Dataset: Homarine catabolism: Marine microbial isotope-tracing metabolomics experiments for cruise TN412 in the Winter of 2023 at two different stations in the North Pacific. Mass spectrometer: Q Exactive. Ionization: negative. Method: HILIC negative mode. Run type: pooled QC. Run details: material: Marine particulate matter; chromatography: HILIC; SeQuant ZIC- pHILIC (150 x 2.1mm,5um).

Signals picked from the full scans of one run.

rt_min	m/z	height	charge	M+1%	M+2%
8.45	198.078	1.9e5	-	-	-
8.45	125.035	1.7e5	-	-	-
8.45	160.051	1.6e5	-	-	-
8.45	119.024	1.6e5	-	-	-
8.45	119.060	1.6e5	-	-	-
8.45	89.013	1.5e5	-	-	-
8.45	135.055	1.4e5	-	-	-
8.45	173.046	1.4e5	-	-	-
8.45	146.035	1.4e5	-	-	-
8.45	133.040	1.4e5	-	-	-
8.45	160.062	1.3e5	-	-	-
8.45	267.074	1.3e5	-	-	-
8.45	164.082	1.3e5	-	-	-
8.45	161.083	1.3e5	-	-	-
8.45	225.089	1.3e5	-	-	-
8.45	135.030	1.2e5	-	-	-
8.45	216.089	1.2e5	-	-	-
8.45	120.019	1.1e5	-	-	-
8.45	210.078	1.1e5	-	-	-
8.45	158.046	1.0e5	-	-	-
8.45	191.093	1.0e5	-	-	-
8.45	104.024	1.0e5	-	-	-
8.45	155.035	9.0e4	-	-	-
8.45	204.089	8.8e4	-	-	-
8.45	143.035	6.6e4	-	-	-
8.45	137.046	6.6e4	-	-	-
8.45	110.024	6.3e4	-	-	-
8.45	176.057	5.7e4	-	-	-
8.45	158.035	5.4e4	-	-	-
8.45	180.077	5.2e4	-	-	-
8.45	97.003	5.0e4	-	-	-
8.45	132.983	4.9e4	-	-	-
8.45	182.047	4.6e4	-	-	-
8.45	211.073	4.3e4	-	-	-
8.46	61.027	6.6e4	-	-	-
8.46	137.071	4.7e4	-	-	-
8.49	139.016	2.3e5	-	-	-
8.49	109.005	6.7e4	-	-	-
8.49	122.975	6.3e4	-	-	-
8.51	106.980	1.7e5	-	-	-
8.52	164.971	4.7e4	-	-	-
8.54	143.035	7.2e4	-	-	-
8.54	270.936	5.0e4	-	-	-
8.57	108.056	1.7e5	-	-	-
8.57	94.004	1.1e5	-	-	-
8.57	199.062	6.0e4	-	-	-
8.57	135.019	5.5e4	-	-	-
8.60	152.985	4.7e4	-	-	-
8.62	61.001	3.2e5	-	-	-
8.62	180.077	5.2e4	-	-	-
8.62	103.039	4.5e4	-	-	-
8.63	213.089	8.6e4	-	-	-
8.63	61.027	8.2e4	-	-	-
8.63	158.035	4.8e4	-	-	-
8.63	211.912	4.3e4	-	-	-
8.65	241.084	4.5e4	-	-	-
8.66	239.140	5.0e4	-	-	-
8.73	146.045	5.6e4	-	-	-
8.77	214.081	9.2e4	-	-	-
8.77	242.078	6.3e4	-	-	-
8.77	312.902	5.7e4	-	-	-
8.79	147.067	3.6e5	-	-	-
8.79	161.083	1.5e5	-	-	-
8.79	184.062	1.3e5	-	-	-
8.79	216.089	1.2e5	-	-	-
8.79	147.030	7.9e4	-	-	-
8.79	294.904	5.5e4	-	-	-
8.79	224.094	5.4e4	-	-	-
8.79	123.067	4.9e4	-	-	-
8.79	119.048	4.9e4	-	-	-
8.79	215.094	4.8e4	-	-	-
8.79	266.116	4.5e4	-	-	-
8.79	119.043	4.4e4	-	-	-
8.79	93.028	4.4e4	-	-	-
8.79	68.024	4.3e4	-	-	-
8.79	223.074	4.3e4	-	-	-
8.80	180.052	7.2e4	-	-	-
8.80	187.073	5.3e4	-	-	-
8.80	135.038	5.0e4	-	-	-
8.80	137.054	4.7e4	-	-	-
8.80	222.915	4.7e4	-	-	-
8.80	218.105	4.6e4	-	-	-
8.80	109.005	4.2e4	-	-	-
8.85	190.073	1.5e5	-	-	-
8.85	183.067	1.2e5	-	-	-
8.85	117.020	8.5e4	-	-	-
8.85	188.057	7.0e4	-	-	-
8.85	191.057	6.9e4	-	-	-
8.85	135.970	5.4e4	-	-	-
8.85	184.007	5.0e4	-	-	-
8.85	109.051	4.9e4	-	-	-
8.85	206.937	4.5e4	-	-	-
8.85	134.059	4.4e4	-	-	-
8.87	76.987	1.8e5	-	-	-
8.87	116.024	1.7e5	-	-	-
8.87	133.040	1.5e5	-	-	-
8.87	156.056	1.1e5	-	-	-
8.87	213.089	1.1e5	-	-	-
8.87	255.100	6.8e4	-	-	-
8.87	151.070	5.4e4	-	-	-
8.87	241.084	5.0e4	-	-	-
8.87	137.071	5.0e4	-	-	-
8.87	229.084	4.6e4	-	-	-
8.88	185.083	1.2e5	-	-	-
8.90	173.083	2.1e5	-	-	-
8.90	180.958	1.6e5	-	-	-
8.90	152.046	1.2e5	-	-	-
8.90	104.024	1.1e5	-	-	-
8.90	98.035	1.1e5	-	-	-
8.90	140.046	9.1e4	-	-	-
8.90	139.050	8.5e4	-	-	-
8.90	211.074	7.0e4	-	-	-
8.90	205.073	6.3e4	-	-	-
8.90	103.029	5.5e4	-	-	-
8.90	201.089	5.3e4	-	-	-
8.90	135.019	5.1e4	-	-	-
8.90	99.055	5.1e4	-	-	-
8.90	85.040	5.0e4	-	-	-
8.91	76.969	4.3e5	-	-	-
8.91	61.001	2.5e5	-	-	-
8.91	114.019	1.6e5	-	-	-
8.91	84.019	1.2e5	-	-	-
8.91	94.040	7.3e4	-	-	-
8.91	119.035	5.0e4	-	-	-
8.91	115.050	5.0e4	-	-	-
8.93	158.055	5.5e4	-	-	-
8.93	185.046	5.1e4	-	-	-
8.93	122.054	5.1e4	-	-	-
8.93	108.032	4.8e4	-	-	-
8.94	61.017	2.7e5	-	-	-
8.94	172.957	1.6e5	-	-	-
8.94	101.023	7.8e4	-	-	-
8.94	194.906	6.7e4	-	-	-
8.94	95.975	6.4e4	-	-	-
8.96	160.097	4.6e4	-	-	-
8.99	61.017	3.3e5	-	-	-
8.99	61.027	7.3e4	-	-	-
9.00	150.041	3.4e5	-	-	-
9.00	95.979	1.7e5	-	-	-
9.00	154.947	6.7e4	-	-	-
9.04	242.104	5.4e4	-	-	-
9.04	172.023	5.0e4	-	-	-
9.04	146.965	4.4e4	-	-	-
9.05	73.016	7.2e4	-	-	-
9.05	149.082	6.5e4	-	-	-
9.05	132.019	5.6e4	-	-	-
9.05	212.017	5.1e4	-	-	-
9.05	79.956	4.6e4	-	-	-
9.05	133.015	4.6e4	-	-	-
9.05	177.041	4.2e4	-	-	-
9.07	140.965	1.9e5	-	-	-
9.07	61.003	8.9e4	-	-	-
9.08	215.009	4.5e4	-	-	-
9.10	138.019	4.5e4	-	-	-
9.11	198.956	4.8e4	-	-	-
9.13	102.055	1.7e5	-	-	-
9.14	61.017	2.5e5	-	-	-
9.17	246.930	1.1e5	-	-	-
9.17	238.949	5.4e4	-	-	-
9.19	213.089	1.1e5	-	-	-
9.19	96.044	5.2e4	-	-	-
9.19	165.041	4.5e4	-	-	-
9.21	77.968	4.2e4	-	-	-
9.21	180.077	4.2e4	-	-	-
9.22	116.927	2.8e5	-	-	-
9.22	172.976	7.7e4	-	-	-
9.22	142.962	5.2e4	-	-	-
9.22	164.057	4.4e4	-	-	-
9.24	103.998	5.6e4	-	-	-
9.25	253.093	1.6e5	-	-	-
9.27	131.043	7.2e4	-	-	-
9.27	199.073	6.5e4	-	-	-
9.27	172.051	6.4e4	-	-	-
9.27	112.039	6.2e4	-	-	-
9.27	115.014	5.2e4	-	-	-
9.29	116.071	1.5e5	-	-	-
9.30	95.024	3.6e5	-	-	-
9.30	124.051	3.6e5	-	-	-
9.30	138.066	3.2e5	-	-	-
9.30	173.083	2.6e5	-	-	-
9.30	146.071	2.5e5	-	-	-
9.30	161.046	1.8e5	-	-	-
9.30	119.024	1.7e5	-	-	-
9.30	202.073	1.5e5	-	-	-
9.30	137.035	1.5e5	-	-	-
9.30	174.078	1.3e5	-	-	-
9.30	113.035	1.2e5	-	-	-
9.30	174.067	1.1e5	-	-	-
9.30	142.040	1.1e5	-	-	-
9.30	210.078	1.1e5	-	-	-
9.30	196.062	8.4e4	-	-	-
9.30	122.071	8.2e4	-	-	-
9.30	169.051	7.7e4	-	-	-
9.30	148.062	7.6e4	-	-	-
9.30	188.094	7.3e4	-	-	-
9.30	151.050	6.8e4	-	-	-
9.30	205.073	6.5e4	-	-	-
9.30	156.942	6.3e4	-	-	-
9.30	239.105	6.1e4	-	-	-
9.30	255.100	5.6e4	-	-	-
9.30	159.030	5.6e4	-	-	-
9.30	162.030	5.5e4	-	-	-
9.30	187.073	5.3e4	-	-	-
9.30	149.082	5.2e4	-	-	-
9.30	227.105	4.9e4	-	-	-
9.30	112.051	4.9e4	-	-	-
9.30	241.085	4.7e4	-	-	-
9.32	65.997	4.2e5	-	-	-
9.32	107.024	3.8e5	-	-	-
9.32	97.040	2.3e5	-	-	-
9.32	108.056	2.2e5	-	-	-
9.32	184.062	1.3e5	-	-	-
9.32	95.060	9.1e4	-	-	-
9.32	115.050	6.0e4	-	-	-
9.32	110.024	5.9e4	-	-	-
9.32	108.044	5.6e4	-	-	-
9.32	85.040	5.5e4	-	-	-
9.32	229.084	5.2e4	-	-	-
9.33	61.036	7.8e4	-	-	-
9.33	61.008	4.2e4	-	-	-
9.35	163.896	7.3e4	-	-	-
9.36	61.027	6.6e4	-	-	-
9.38	121.040	2.5e5	-	-	-
9.38	161.083	1.8e5	-	-	-
9.38	165.077	1.5e5	-	-	-
9.38	214.081	1.2e5	-	-	-
9.38	84.027	1.0e5	-	-	-
9.38	230.105	6.4e4	-	-	-
9.38	164.065	6.4e4	-	-	-
9.38	87.008	5.3e4	-	-	-
9.38	187.098	5.0e4	-	-	-
9.39	98.024	2.2e5	-	-	-
9.39	76.987	2.2e5	-	-	-
9.39	152.046	1.4e5	-	-	-
9.39	164.046	1.2e5	-	-	-
9.39	137.054	5.3e4	-	-	-
9.41	61.002	1.7e5	-	-	-
9.41	151.025	1.5e5	-	-	-
9.41	137.071	5.6e4	-	-	-
9.41	147.056	5.4e4	-	-	-
9.42	61.998	1.2e5	-	-	-
9.46	310.675	7.2e4	-	-	-
9.46	99.055	5.6e4	-	-	-
9.46	226.914	5.1e4	-	-	-
9.47	307.679	6.0e4	-	-	-
9.47	61.010	4.8e4	-	-	-
9.49	214.080	1.5e5	-	-	-
9.49	152.995	1.4e5	-	-	-
9.49	302.731	5.9e4	-	-	-
9.49	112.984	5.1e4	-	-	-
9.50	61.115	2.4e5	-	-	-
9.50	261.742	1.2e5	-	-	-
9.50	201.078	1.1e5	-	-	-
9.50	177.041	4.8e4	-	-	-
9.52	61.017	4.3e5	-	-	-
9.52	172.062	2.6e5	-	-	-
9.52	160.051	2.0e5	-	-	-
9.52	146.035	1.4e5	-	-	-
9.52	141.001	9.3e4	-	-	-
9.52	155.036	9.1e4	-	-	-
9.52	196.063	8.2e4	-	-	-
9.52	200.057	7.6e4	-	-	-
9.52	117.045	7.4e4	-	-	-
9.54	89.013	2.2e5	-	-	-
9.54	160.842	1.9e5	-	-	-
9.54	296.687	1.1e5	-	-	-
9.54	226.054	9.4e4	-	-	-
9.54	80.902	9.0e4	-	-	-
9.54	386.641	8.1e4	-	-	-
9.54	78.905	7.9e4	-	-	-
9.54	177.869	7.8e4	-	-	-
9.55	308.676	2.7e5	-	-	-
9.55	69.008	2.7e5	-	-	-
9.55	98.035	1.7e5	-	-	-
9.55	100.039	1.6e5	-	-	-
9.55	162.078	1.5e5	-	-	-
9.55	110.043	1.5e5	-	-	-
9.55	138.030	1.4e5	-	-	-
9.55	203.093	1.3e5	-	-	-
9.55	80.877	1.3e5	-	-	-
9.55	123.019	1.3e5	-	-	-
9.55	96.008	1.3e5	-	-	-
9.55	151.062	1.3e5	-	-	-
9.55	162.840	1.2e5	-	-	-
9.55	284.733	1.2e5	-	-	-
9.55	96.911	1.1e5	-	-	-
9.55	286.731	1.1e5	-	-	-
9.55	79.029	1.1e5	-	-	-
9.55	158.844	1.1e5	-	-	-
9.55	211.073	9.5e4	-	-	-
9.55	176.082	9.2e4	-	-	-
9.55	147.030	8.8e4	-	-	-
9.55	151.050	8.8e4	-	-	-
9.55	238.993	8.5e4	-	-	-
9.55	202.820	8.4e4	-	-	-
9.55	158.035	7.4e4	-	-	-
9.55	198.824	6.5e4	-	-	-
9.55	388.640	5.8e4	-	-	-
9.55	123.758	5.0e4	-	-	-
9.55	124.059	4.8e4	-	-	-
9.57	61.017	3.4e5	-	-	-
9.57	74.024	2.3e5	-	-	-
9.57	115.075	1.9e5	-	-	-
9.57	114.019	1.6e5	-	-	-
9.57	200.823	1.1e5	-	-	-
9.57	375.605	1.1e5	-	-	-
9.57	92.032	1.1e5	-	-	-
9.57	305.680	1.0e5	-	-	-
9.57	135.030	9.9e4	-	-	-
9.57	294.689	9.7e4	-	-	-
9.57	228.089	9.5e4	-	-	-
9.57	121.028	7.9e4	-	-	-
9.58	178.843	4.4e5	-	-	-
9.58	214.080	1.5e5	-	-	-
9.58	303.681	1.4e5	-	-	-
9.58	265.922	1.2e5	-	-	-
9.58	254.882	1.2e5	-	-	-
9.58	268.732	1.1e5	-	-	-
9.58	156.997	1.0e5	-	-	-
9.58	158.072	9.0e4	-	-	-
9.58	137.046	8.9e4	-	-	-
9.58	267.920	7.1e4	-	-	-
9.58	125.071	7.1e4	-	-	-
9.58	338.822	7.0e4	-	-	-
9.60	144.056	2.8e5	-	-	-
9.60	187.062	2.0e5	-	-	-
9.60	185.083	1.6e5	-	-	-
9.60	252.884	1.2e5	-	-	-
9.60	304.729	9.0e4	-	-	-
9.60	298.686	8.6e4	-	-	-
9.60	377.603	7.9e4	-	-	-
9.60	258.814	7.5e4	-	-	-
9.61	162.067	2.9e5	-	-	-
9.61	225.089	1.2e5	-	-	-
9.61	213.089	1.1e5	-	-	-
9.61	146.054	7.8e4	-	-	-
9.61	243.100	7.1e4	-	-	-
9.61	169.051	6.4e4	-	-	-
9.61	138.019	5.4e4	-	-	-
9.63	186.078	4.0e5	-	-	-
9.63	175.062	3.4e5	-	-	-
9.63	189.078	3.0e5	-	-	-
9.63	108.019	3.0e5	-	-	-
9.63	177.078	2.5e5	-	-	-
9.63	198.078	2.4e5	-	-	-
9.63	116.024	2.3e5	-	-	-
9.63	125.035	2.1e5	-	-	-
9.63	119.060	1.8e5	-	-	-
9.63	161.083	1.5e5	-	-	-
9.63	216.089	1.5e5	-	-	-
9.63	173.046	1.5e5	-	-	-
9.63	139.050	1.3e5	-	-	-
9.63	191.093	1.3e5	-	-	-
9.63	120.019	1.2e5	-	-	-
9.63	179.057	1.2e5	-	-	-
9.63	156.056	1.2e5	-	-	-
9.63	200.094	1.2e5	-	-	-
9.63	127.050	1.1e5	-	-	-
9.63	160.062	1.1e5	-	-	-
9.63	117.020	1.1e5	-	-	-
9.63	143.035	1.0e5	-	-	-
9.63	188.057	9.8e4	-	-	-
9.63	239.105	9.7e4	-	-	-
9.63	373.607	9.6e4	-	-	-
9.63	94.004	8.7e4	-	-	-
9.63	176.046	7.3e4	-	-	-
9.63	184.007	5.7e4	-	-	-
9.63	115.050	5.5e4	-	-	-
9.63	299.685	5.2e4	-	-	-
9.63	203.057	4.6e4	-	-	-
9.65	94.913	8.6e4	-	-	-
9.65	61.027	8.5e4	-	-	-
9.65	230.105	6.4e4	-	-	-
9.65	179.844	5.8e4	-	-	-
9.65	123.713	4.8e4	-	-	-
9.66	151.039	5.5e4	-	-	-
9.69	301.683	8.6e4	-	-	-
9.69	237.089	7.8e4	-	-	-
9.69	185.022	5.1e4	-	-	-
9.69	412.148	4.7e4	-	-	-
9.71	114.055	1.4e5	-	-	-
9.71	178.062	8.4e4	-	-	-
9.71	218.896	7.3e4	-	-	-
9.71	199.073	4.9e4	-	-	-
9.71	157.012	4.2e4	-	-	-
9.72	300.685	2.0e5	-	-	-
9.72	166.062	1.2e5	-	-	-
9.72	76.003	1.1e5	-	-	-
9.72	241.085	5.4e4	-	-	-
9.72	116.034	5.2e4	-	-	-
9.72	118.910	5.1e4	-	-	-
9.72	164.065	4.5e4	-	-	-
9.74	133.040	1.6e5	-	-	-
9.74	94.029	1.3e5	-	-	-
9.74	188.094	7.7e4	-	-	-
9.74	215.009	5.9e4	-	-	-
9.74	255.100	5.0e4	-	-	-
9.75	124.051	4.3e5	-	-	-
9.75	149.046	3.3e5	-	-	-
9.75	67.029	3.3e5	-	-	-
